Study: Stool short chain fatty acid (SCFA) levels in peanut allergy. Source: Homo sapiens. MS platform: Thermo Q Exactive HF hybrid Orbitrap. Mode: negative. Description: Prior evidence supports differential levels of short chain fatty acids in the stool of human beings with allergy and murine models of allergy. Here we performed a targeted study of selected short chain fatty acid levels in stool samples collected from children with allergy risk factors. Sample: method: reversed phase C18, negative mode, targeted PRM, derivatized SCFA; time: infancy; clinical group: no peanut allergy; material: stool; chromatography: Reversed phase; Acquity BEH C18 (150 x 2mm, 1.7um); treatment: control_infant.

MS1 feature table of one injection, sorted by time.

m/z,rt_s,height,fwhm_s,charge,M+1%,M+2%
334.8812,351,6.0e3,8,-,-,-
235.9901,352,1.4e4,4,-,-,-
181.0155,352,1.2e4,5,-,-,-
180.9121,352,8.5e3,18,-,-,-
235.9626,352,7.3e3,17,-,-,-
192.9324,352,7.2e3,23,-,-,-
236.9124,352,6.6e3,6,-,-,-
421.8431,352,6.5e3,26,-,-,-
243.0107,352,6.5e3,5,-,-,-
323.9009,352,6.4e3,9,-,-,-
173.1179,352,6.0e3,2,-,-,-
271.9023,352,5.5e3,12,-,-,-
458.8627,352,5.4e3,4,-,-,-
482.8783,352,5.3e3,3,-,-,-
197.0429,352,5.0e3,5,-,-,-
180.8129,352,7.3e3,2,-,-,-
488.8952,352,6.0e3,7,-,-,-
355.8559,352,6.7e3,13,-,-,-
184.9183,352,1.4e4,55,-,-,-
235.8639,352,7.9e3,2,-,-,-
198.9224,352,6.1e3,4,-,-,-
168.9055,352,6.0e3,7,-,-,-
253.1027,352,5.7e3,3,-,-,-
193.9319,352,5.0e3,4,-,-,-
316.9066,353,9.0e3,32,-,-,-
315.0954,353,7.6e3,3,-,-,-
180.9308,353,7.4e3,2,-,-,-
336.0919,353,6.7e3,2,-,-,-
166.9428,353,6.3e3,5,-,-,-
401.8832,353,5.6e3,3,-,-,-
288.0763,353,5.5e3,2,-,-,-
317.8927,353,5.3e3,5,-,-,-
192.9707,353,7.1e3,61,-,-,-
339.9107,353,6.8e3,5,-,-,-
369.9224,353,5.9e3,4,-,-,-
308.9076,353,5.9e3,9,-,-,-
264.9098,353,5.4e3,3,-,-,-
390.8927,353,5.1e3,2,-,-,-
489.8304,353,7.2e3,55,-,-,-
392.8704,353,6.8e3,13,-,-,-
